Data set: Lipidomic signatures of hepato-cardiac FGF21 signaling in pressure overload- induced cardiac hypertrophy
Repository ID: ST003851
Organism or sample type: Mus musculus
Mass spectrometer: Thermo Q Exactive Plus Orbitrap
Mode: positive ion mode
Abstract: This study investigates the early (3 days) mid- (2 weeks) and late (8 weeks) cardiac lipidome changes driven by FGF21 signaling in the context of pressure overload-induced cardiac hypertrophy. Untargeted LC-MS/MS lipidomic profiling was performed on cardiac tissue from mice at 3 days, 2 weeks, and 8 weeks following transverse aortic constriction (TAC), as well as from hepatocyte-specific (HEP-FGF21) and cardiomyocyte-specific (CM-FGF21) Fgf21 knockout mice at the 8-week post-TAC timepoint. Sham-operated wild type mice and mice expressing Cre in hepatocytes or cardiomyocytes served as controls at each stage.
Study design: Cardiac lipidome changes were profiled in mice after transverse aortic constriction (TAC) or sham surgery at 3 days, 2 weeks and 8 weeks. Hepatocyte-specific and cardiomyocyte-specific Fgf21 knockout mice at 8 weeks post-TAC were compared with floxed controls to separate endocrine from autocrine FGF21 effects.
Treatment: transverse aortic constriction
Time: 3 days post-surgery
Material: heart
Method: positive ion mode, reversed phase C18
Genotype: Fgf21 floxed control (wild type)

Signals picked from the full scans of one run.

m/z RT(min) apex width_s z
781.6183 11.32 4.4e6 19 1
772.6205 11.36 3.2e6 21 1
784.5827 11.47 2.3e6 12 1
762.5973 11.49 4.0e7 19 1
811.6662 11.69 1.7e7 13 1
728.5596 11.69 1.3e7 13 1
785.6550 11.76 2.1e7 14 -
788.6108 11.79 2.1e8 21 1
786.6588 11.80 6.7e6 14 1
810.5964 11.82 5.7e6 33 1
846.6684 11.88 2.4e6 30 1
796.5826 11.93 3.9e6 13 1
820.5841 12.01 3.8e6 12 1
838.6319 12.12 2.1e6 18 -
720.5550 12.26 2.3e6 14 1
814.6307 12.29 8.6e6 47 1
636.5572 12.44 2.9e6 11 1
592.5671 12.48 4.4e6 11 1
574.5562 12.50 2.4e6 11 1
746.5707 12.64 1.0e7 16 1
795.6349 13.00 2.3e6 14 1
773.6517 13.05 2.9e7 14 1
776.6169 13.14 2.1e6 11 1
780.5906 13.17 5.6e6 6 1
830.6052 13.17 3.7e6 6 1
848.6520 13.17 2.3e6 8 1
652.6717 13.17 2.3e6 15 1
772.6220 13.17 2.2e6 10 -
804.5889 13.21 3.3e7 8 1
799.6688 13.21 1.9e7 10 1
802.6321 13.21 7.2e6 12 1
834.5998 13.21 2.6e6 30 1
748.6223 13.24 9.1e6 12 1
580.5663 13.24 2.4e6 10 -
686.5727 13.27 7.3e6 8 1
704.5598 13.31 4.0e6 8 1
730.5754 13.34 9.9e6 8 1
774.6378 13.34 7.2e6 12 1
606.5826 13.34 4.4e6 10 -
760.5857 13.34 2.1e6 21 1
780.5908 13.38 1.0e7 6 1
835.6640 13.38 2.3e6 7 -
824.6507 13.38 2.2e6 8 1
813.6802 13.41 2.2e8 7 1
890.6622 13.41 3.0e6 7 1
787.6630 13.44 3.8e8 7 1
184.0730 13.44 5.2e6 7 1
612.5556 13.44 2.5e6 7 -
662.5723 13.46 1.5e7 5 1
809.6498 13.46 3.1e6 9 1
732.5903 13.46 2.7e6 7 1
816.6466 13.49 3.7e7 9 1
790.6318 13.49 8.8e6 9 1
638.5723 13.53 5.9e6 10 1
756.5907 13.53 4.8e6 8 1
842.6625 13.53 3.6e6 19 1
782.6073 13.53 2.4e6 8 1
594.5823 13.59 2.4e7 6 1
576.5716 13.59 1.4e7 6 1
748.5861 13.59 2.2e6 6 1
774.6014 13.63 7.6e6 8 1
784.6670 13.63 3.2e6 6 -
620.5982 13.66 3.0e7 6 1
602.5876 13.66 1.5e7 6 1
707.7031 13.66 4.5e6 6 1
678.6512 13.66 3.1e6 6 -
721.7186 13.66 3.1e6 6 1
816.7029 13.66 2.8e6 7 1
790.6885 13.70 3.2e6 6 1
827.6990 13.74 2.7e6 8 1
664.5878 13.74 2.2e6 5 1
801.6784 13.77 1.0e8 6 1
823.6650 13.77 4.1e6 9 1
608.5984 13.89 9.5e6 6 1
590.5876 13.89 5.5e6 6 1
758.6063 13.94 2.3e6 8 1
647.4591 13.97 3.0e7 6 1
634.6143 13.97 1.3e7 6 1
750.5592 13.97 8.9e6 38 1
616.6033 13.97 6.6e6 6 1
764.5745 13.97 5.6e6 38 1
663.4539 13.99 2.2e6 59 1
815.6937 14.05 1.1e8 7 1
744.5930 14.05 8.3e6 4 1
727.5663 14.05 5.4e6 4 1
837.6805 14.05 4.8e6 10 1
844.6779 14.10 2.4e6 12 1
648.6293 14.13 2.1e7 7 1
630.6182 14.13 1.0e7 7 1
735.7339 14.13 3.2e6 10 -
749.7496 14.13 2.4e6 6 1
622.6135 14.16 5.9e7 7 1
604.6031 14.16 3.3e7 7 1
709.7184 14.16 9.8e6 7 1
723.7338 14.16 6.9e6 7 -
644.5949 14.16 5.2e6 7 -
680.6665 14.16 4.7e6 7 1
812.6980 14.19 2.9e6 6 -
648.6298 14.24 1.6e7 3 1
630.6191 14.24 8.0e6 3 1
735.7344 14.24 2.5e6 3 1
670.6121 14.24 2.4e6 3 1
824.6559 14.33 4.0e6 6 1
829.7160 14.33 2.7e6 9 1
636.6293 14.42 2.4e7 5 1
618.6185 14.42 1.2e7 5 1
737.7492 14.42 2.3e6 5 1
814.6642 14.46 2.9e8 6 1
797.6449 14.46 3.6e6 6 1
812.6581 14.46 2.1e6 7 -
650.6436 14.66 5.5e7 5 1
632.6346 14.66 2.8e7 5 -
737.7494 14.66 1.1e7 5 -
751.7646 14.66 4.0e6 5 1
708.6974 14.66 3.4e6 5 1
695.5030 14.66 2.9e6 9 1
699.5950 14.70 2.1e6 16 1
1488.9873 14.77 3.3e6 10 1
812.6483 14.80 7.8e8 8 1
795.6277 14.80 4.3e8 8 1
197.0805 14.80 8.0e7 8 1
854.7001 14.80 3.8e7 8 1
840.6844 14.80 2.5e7 8 1
467.3147 14.80 1.3e7 8 -
645.4874 14.80 1.2e7 8 1
855.6851 14.80 1.2e7 8 -
399.2520 14.80 1.2e7 8 -
535.3774 14.80 1.1e7 8 -
713.5499 14.80 9.8e6 8 -
603.4397 14.80 9.8e6 8 -
854.6830 14.80 9.0e6 8 -
840.6673 14.80 8.6e6 8 1
441.2989 14.80 8.4e6 10 -
577.4243 14.80 8.1e6 8 -
455.3145 14.80 7.9e6 8 -
853.6807 14.80 7.4e6 8 -
882.7320 14.80 7.2e6 8 1
896.7472 14.80 7.1e6 8 1
839.6646 14.80 6.3e6 8 -
331.1895 14.80 5.9e6 10 -
671.5026 14.80 5.2e6 8 -
868.7163 14.80 5.0e6 8 1
237.1116 14.80 5.0e6 8 -
1464.9870 14.80 3.0e6 10 1
597.4877 14.80 2.4e6 12 1
647.5032 14.84 9.3e7 10 1
1497.9768 14.84 1.4e7 8 1
673.5182 14.91 2.7e6 9 1
573.4873 14.94 8.9e6 9 1
623.5030 14.94 8.7e6 9 1
1440.9885 14.94 8.2e6 6 1
1491.0022 14.94 7.7e6 9 1
1423.9616 14.94 5.2e6 6 1
1473.9744 14.94 4.9e6 9 1
1042.7834 14.98 5.0e6 6 1
1016.7677 14.98 3.9e6 6 1
617.5118 14.98 2.3e6 11 1
599.5027 15.01 2.3e8 11 1
1467.0032 15.01 1.1e8 9 1
1449.9771 15.01 6.4e7 9 1
1471.9566 15.01 2.1e6 11 1
1493.0172 15.05 1.8e7 9 1
1475.9907 15.05 1.3e7 9 1
940.7368 15.05 5.5e6 6 1
916.7371 15.05 3.5e6 9 1
1499.9901 15.05 2.4e6 9 -
992.7677 15.08 3.6e7 6 1
882.7317 15.08 3.5e7 6 1
625.5183 15.08 2.5e7 11 1
942.7525 15.08 9.4e6 19 1
966.7525 15.08 8.6e6 11 1
649.5179 15.08 5.0e6 13 -
1062.8459 15.08 4.4e6 6 1
993.7485 15.08 3.4e6 6 -
1034.8161 15.12 5.1e6 6 1
1018.7840 15.16 5.8e6 9 1
623.5024 15.16 4.2e6 15 -
1443.0035 15.19 7.6e6 8 1
1425.9769 15.19 4.4e6 11 1
575.5027 15.19 4.4e6 11 -
573.4872 15.19 4.3e6 8 1
816.7063 15.19 4.3e6 8 1
601.5167 15.23 1.0e8 11 1
1469.0185 15.23 8.9e7 8 1
1451.9924 15.23 5.7e7 8 1
994.7834 15.23 3.9e7 6 1
994.7590 15.23 5.2e6 11 1
1036.8320 15.23 5.1e6 6 1
840.7064 15.23 4.2e6 6 1
1064.8606 15.23 3.8e6 11 1
627.5337 15.26 1.4e7 10 1
1478.0059 15.26 1.2e7 10 1
1495.0323 15.26 1.0e7 10 1
842.7224 15.26 5.6e6 8 1
866.7220 15.26 4.8e6 11 1
1044.7991 15.26 3.0e6 6 1
892.7376 15.30 2.0e7 8 1
868.7378 15.30 9.7e6 8 1
1020.7996 15.30 5.8e6 13 1
934.7849 15.30 3.3e6 6 1
